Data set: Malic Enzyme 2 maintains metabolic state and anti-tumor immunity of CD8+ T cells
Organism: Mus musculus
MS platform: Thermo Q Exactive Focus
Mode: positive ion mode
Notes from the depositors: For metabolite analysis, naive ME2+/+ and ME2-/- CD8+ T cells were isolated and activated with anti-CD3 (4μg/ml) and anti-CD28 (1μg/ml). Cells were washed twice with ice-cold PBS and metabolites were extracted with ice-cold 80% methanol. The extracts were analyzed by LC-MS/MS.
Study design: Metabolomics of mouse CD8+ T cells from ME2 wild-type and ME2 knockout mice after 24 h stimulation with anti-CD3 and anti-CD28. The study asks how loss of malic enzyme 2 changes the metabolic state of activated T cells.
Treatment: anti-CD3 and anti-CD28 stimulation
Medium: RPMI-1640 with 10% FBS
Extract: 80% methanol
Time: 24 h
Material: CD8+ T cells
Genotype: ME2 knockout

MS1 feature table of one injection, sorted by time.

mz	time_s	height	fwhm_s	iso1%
104.107	17	1.6e6	6	-
88.076	29	1.2e6	44	-
104.107	35	1.6e6	27	-
186.221	35	1.1e5	26	-
104.107	59	1.7e6	8	-
104.107	70	1.7e6	10	-
104.107	98	2.1e6	22	-
104.107	104	1.6e6	5	-
491.292	118	3.6e5	5	23
475.297	122	5.7e5	7	27
396.104	122	3.4e5	14	15
492.324	122	3.4e5	7	29
497.279	122	1.4e5	7	29
412.078	122	1.1e5	11	-
88.076	123	1.2e6	94	-
599.264	123	3.8e5	5	24
615.238	123	1.1e5	4	-
311.126	124	2.4e6	7	12
327.100	124	4.5e5	6	13
284.189	124	2.6e5	6	-
504.323	124	2.3e5	9	32
487.297	124	1.6e5	6	37
352.153	124	1.2e5	7	-
385.178	125	3.0e5	7	22
675.676	125	1.5e5	9	44
358.241	125	1.4e5	6	-
349.181	125	1.1e5	6	-
371.163	126	4.4e5	6	22
344.225	126	2.0e5	6	19
330.210	126	1.9e5	5	-
357.147	127	4.9e5	7	19
343.131	128	1.6e5	7	-
460.294	128	1.1e5	7	-
424.363	128	1.2e5	8	-
144.982	129	2.4e6	63	-
341.872	129	1.4e5	7	-
237.911	129	1.2e5	13	-
233.915	130	5.6e5	15	9
324.846	130	4.4e5	8	-
322.847	130	3.4e5	8	-
413.778	130	2.1e5	7	-
326.844	130	1.8e5	10	-
152.948	130	1.7e5	16	-
415.776	130	1.3e5	7	-
252.939	130	1.3e5	9	-
468.389	130	1.2e5	8	33
411.780	130	1.2e5	7	-
104.107	131	1.8e6	9	-
340.215	131	6.6e5	6	13
367.152	131	3.0e5	6	-
345.171	131	3.0e5	6	20
250.941	131	1.6e5	9	-
385.274	131	1.5e5	7	-
361.274	131	1.5e5	8	29
337.274	133	1.2e5	9	-
355.063	139	1.1e6	6	20
121.966	139	3.4e5	71	-
377.045	139	1.5e5	6	-
417.038	139	1.1e5	5	-
685.436	142	5.2e5	5	38
801.552	142	3.2e5	5	62
934.640	142	3.0e5	6	58
615.368	142	2.9e5	5	53
515.338	142	2.4e5	5	-
708.512	142	2.4e5	10	56
251.047	142	1.8e5	5	-
632.395	142	1.7e5	8	42
679.364	142	1.6e5	4	-
680.480	143	1.9e6	7	42
621.310	143	1.5e6	6	33
721.507	143	8.7e5	7	46
638.336	143	6.8e5	6	37
818.541	143	3.8e5	6	44
659.287	143	3.0e5	9	46
475.345	143	3.0e5	7	-
750.601	143	2.5e5	7	55
219.174	143	2.4e5	5	-
740.546	143	2.0e5	5	49
475.297	143	1.7e5	7	-
586.438	143	1.7e5	5	44
701.407	143	1.7e5	7	45
623.386	143	1.6e5	7	-
503.107	143	1.3e5	7	-
217.104	143	1.1e5	40	-
113.132	144	1.4e6	3	10
190.050	144	4.4e5	6	-
607.391	144	3.7e5	6	39
73.717	144	3.3e5	7	-
478.353	144	3.2e5	6	-
70.812	144	2.9e5	5	-
581.243	144	2.4e5	5	-
97.821	144	2.2e5	4	-
453.259	144	1.9e5	5	-
531.407	144	1.7e5	6	-
72.704	144	1.7e5	5	-
464.373	144	1.6e5	5	-
695.358	144	1.5e5	6	-
599.503	144	1.2e5	5	-
684.202	144	1.2e5	8	-
195.174	144	1.1e5	9	-
